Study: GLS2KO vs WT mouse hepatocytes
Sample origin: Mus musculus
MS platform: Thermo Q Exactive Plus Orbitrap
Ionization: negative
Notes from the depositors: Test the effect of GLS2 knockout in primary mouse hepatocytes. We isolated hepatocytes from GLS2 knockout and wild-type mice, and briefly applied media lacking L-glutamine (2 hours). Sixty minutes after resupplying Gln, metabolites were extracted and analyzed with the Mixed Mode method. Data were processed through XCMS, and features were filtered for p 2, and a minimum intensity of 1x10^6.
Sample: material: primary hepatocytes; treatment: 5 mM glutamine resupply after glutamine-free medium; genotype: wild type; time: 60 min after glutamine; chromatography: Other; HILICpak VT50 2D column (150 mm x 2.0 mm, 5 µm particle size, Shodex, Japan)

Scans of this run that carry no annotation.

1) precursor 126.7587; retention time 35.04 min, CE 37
126.9051   100, 127.0493   1

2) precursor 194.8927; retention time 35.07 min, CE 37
126.9051   100

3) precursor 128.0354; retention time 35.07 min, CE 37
52.8774   16, 65.3770   17, 73.4892   15, 97.2797   17, 128.0354   100

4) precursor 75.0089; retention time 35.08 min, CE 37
72.9932   7, 75.0088   100

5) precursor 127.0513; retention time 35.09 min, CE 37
126.9052   100

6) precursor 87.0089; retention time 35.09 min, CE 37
55.2505   100, 61.3004   93, 64.9260   82, 69.3777   87

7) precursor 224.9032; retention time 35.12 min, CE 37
126.9050   100

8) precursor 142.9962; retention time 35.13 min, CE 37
75.0088   100, 75.8780   5, 76.0721   5, 94.0425   4, 94.0686   4

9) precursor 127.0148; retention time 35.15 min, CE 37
126.9052   100, 127.0487   1

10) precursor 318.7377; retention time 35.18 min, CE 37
83.0936   6, 126.9046   9, 247.7717   6, 314.2263   7, 318.7372   100

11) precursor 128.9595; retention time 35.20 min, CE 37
50.5672   86, 52.8305   91, 70.3467   99, 85.2569   100

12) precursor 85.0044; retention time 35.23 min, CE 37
52.3203   11, 59.8937   11, 61.3354   12, 68.3102   11, 73.5763   14,
76.3327   11, 85.0045   100

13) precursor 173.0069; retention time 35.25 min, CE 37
75.0089   100, 154.9475   33

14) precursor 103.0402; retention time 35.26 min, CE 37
57.0373   40, 59.0136   38, 71.2540   88, 71.2579   100, 97.3892   48

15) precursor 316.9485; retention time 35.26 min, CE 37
112.9855   51, 126.9052   100, 164.0706   8

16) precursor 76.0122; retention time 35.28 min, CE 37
51.1181   11, 72.6293   24, 76.0123   100

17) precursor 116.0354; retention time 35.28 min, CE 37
54.9735   100, 70.2853   70, 79.5909   89, 93.4702   91, 102.5278   87

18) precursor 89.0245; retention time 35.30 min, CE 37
53.3144   10, 73.4133   14, 89.0244   100

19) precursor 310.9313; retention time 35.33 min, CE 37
59.9284   8, 146.9611   18, 174.9569   100, 298.6537   9

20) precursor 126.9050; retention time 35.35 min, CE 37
126.9051   100

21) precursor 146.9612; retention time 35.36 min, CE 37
54.8976   74, 72.5568   100, 87.9254   66, 104.0991   67, 105.3288   58

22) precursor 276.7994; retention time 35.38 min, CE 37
126.9052   100, 276.7996   71

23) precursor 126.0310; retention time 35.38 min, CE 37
50.6234   58, 51.4249   49, 58.0795   58, 59.0858   57, 67.8155   57,
72.5566   100

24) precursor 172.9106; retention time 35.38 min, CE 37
75.0088   100, 154.9478   36

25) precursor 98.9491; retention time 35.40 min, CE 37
57.5825   1, 71.6830   2, 71.6865   3, 82.9543   3, 87.0960   2,
98.9491   100

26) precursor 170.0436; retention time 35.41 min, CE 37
72.4577   14, 74.1539   8, 74.6249   9, 102.0562   100, 112.5553   9,
143.9179   11, 154.1027   10

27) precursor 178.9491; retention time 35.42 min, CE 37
52.6147   15, 66.3155   21, 73.3605   18, 79.1824   18, 104.8658   17,
122.9590   30, 150.9541   100

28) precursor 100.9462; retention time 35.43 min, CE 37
58.7762   4, 70.5939   4, 95.0478   3, 100.9462   100

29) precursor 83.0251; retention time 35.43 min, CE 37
55.6626   15, 69.0929   16, 72.3978   20, 83.0251   100

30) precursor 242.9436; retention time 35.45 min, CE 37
89.0206   5, 107.0466   5, 118.9661   12, 146.9613   68, 163.1846   5,
174.9563   100

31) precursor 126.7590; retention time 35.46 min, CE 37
126.9050   100, 127.0488   1

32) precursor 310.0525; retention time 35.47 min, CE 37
57.7163   50, 97.2047   65, 98.4092   48, 102.0562   85, 130.4026   67,
145.7626   56, 168.4781   48, 170.0435   68, 174.0776   100

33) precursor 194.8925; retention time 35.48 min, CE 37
126.9052   100, 194.8932   5

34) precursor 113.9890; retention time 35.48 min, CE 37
54.6710   47, 59.2453   43, 69.9141   47, 70.3132   43, 72.5058   100,
95.0361   48

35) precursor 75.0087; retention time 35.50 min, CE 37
72.9931   7, 75.0088   100

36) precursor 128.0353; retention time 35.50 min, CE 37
51.7252   13, 57.3250   15, 60.2471   12, 72.2064   30, 77.4588   13,
100.5164   13, 128.0353   100

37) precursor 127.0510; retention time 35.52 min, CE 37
126.9051   100

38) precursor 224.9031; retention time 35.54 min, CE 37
126.9051   100

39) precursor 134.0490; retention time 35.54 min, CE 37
58.1373   6, 58.4465   4, 68.2294   4, 107.0364   40, 110.0507   4,
110.7448   4, 134.0472   100

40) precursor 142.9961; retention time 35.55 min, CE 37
66.3312   5, 70.4481   5, 72.9805   7, 75.0088   100, 84.6804   5,
125.4395   6

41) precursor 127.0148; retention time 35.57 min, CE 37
126.9052   100, 127.0483   1

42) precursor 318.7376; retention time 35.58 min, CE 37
126.9052   24, 229.2297   4, 252.2460   4, 290.2780   3, 316.7151   3,
318.7382   100

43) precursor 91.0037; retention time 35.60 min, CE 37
54.0005   65, 68.7340   75, 73.3366   100, 76.9360   71

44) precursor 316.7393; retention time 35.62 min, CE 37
112.9857   20, 126.9051   27, 316.7395   100

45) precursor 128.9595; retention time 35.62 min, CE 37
68.9292   80, 79.2192   79, 92.0549   81, 92.7433   88, 113.1666   100

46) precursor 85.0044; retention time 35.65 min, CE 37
55.0617   12, 67.4025   12, 74.6670   13, 85.0044   100

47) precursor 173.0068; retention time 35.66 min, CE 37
75.0088   100, 154.9476   49

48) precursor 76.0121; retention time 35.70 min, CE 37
60.7051   16, 71.0194   100, 76.0121   70

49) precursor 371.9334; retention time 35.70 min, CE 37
52.5550   14, 52.5686   17, 58.5083   16, 59.2595   15, 126.9053   100,
190.0777   17, 353.1965   14

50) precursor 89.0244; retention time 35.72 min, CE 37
55.2221   9, 70.9942   59, 89.0246   100

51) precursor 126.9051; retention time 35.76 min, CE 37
126.9050   100

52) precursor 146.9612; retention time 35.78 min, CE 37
74.8242   87, 125.9205   100

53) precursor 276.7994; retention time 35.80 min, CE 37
126.9052   100, 276.7996   86

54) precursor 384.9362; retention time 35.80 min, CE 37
112.9860   100, 124.0858   14, 195.9605   13, 272.2678   15, 330.9148   14,
357.0669   18

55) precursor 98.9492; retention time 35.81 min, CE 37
66.2616   2, 71.6851   11, 98.9491   100

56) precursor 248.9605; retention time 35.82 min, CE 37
50.2694   7, 73.1393   8, 81.8289   8, 93.6539   8, 98.9497   9,
105.3589   7, 112.9859   100, 113.1638   7, 123.9067   7, 126.4152   6,
151.3974   7

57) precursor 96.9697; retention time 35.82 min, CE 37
72.4258   15, 75.6635   15, 77.3298   15, 78.9591   100

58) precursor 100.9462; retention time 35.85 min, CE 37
61.0887   7, 68.0316   6, 84.9511   7, 100.9462   100

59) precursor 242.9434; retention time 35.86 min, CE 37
118.9663   13, 134.0179   8, 146.9612   71, 174.9566   100

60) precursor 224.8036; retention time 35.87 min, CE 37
126.9050   100, 224.8039   7
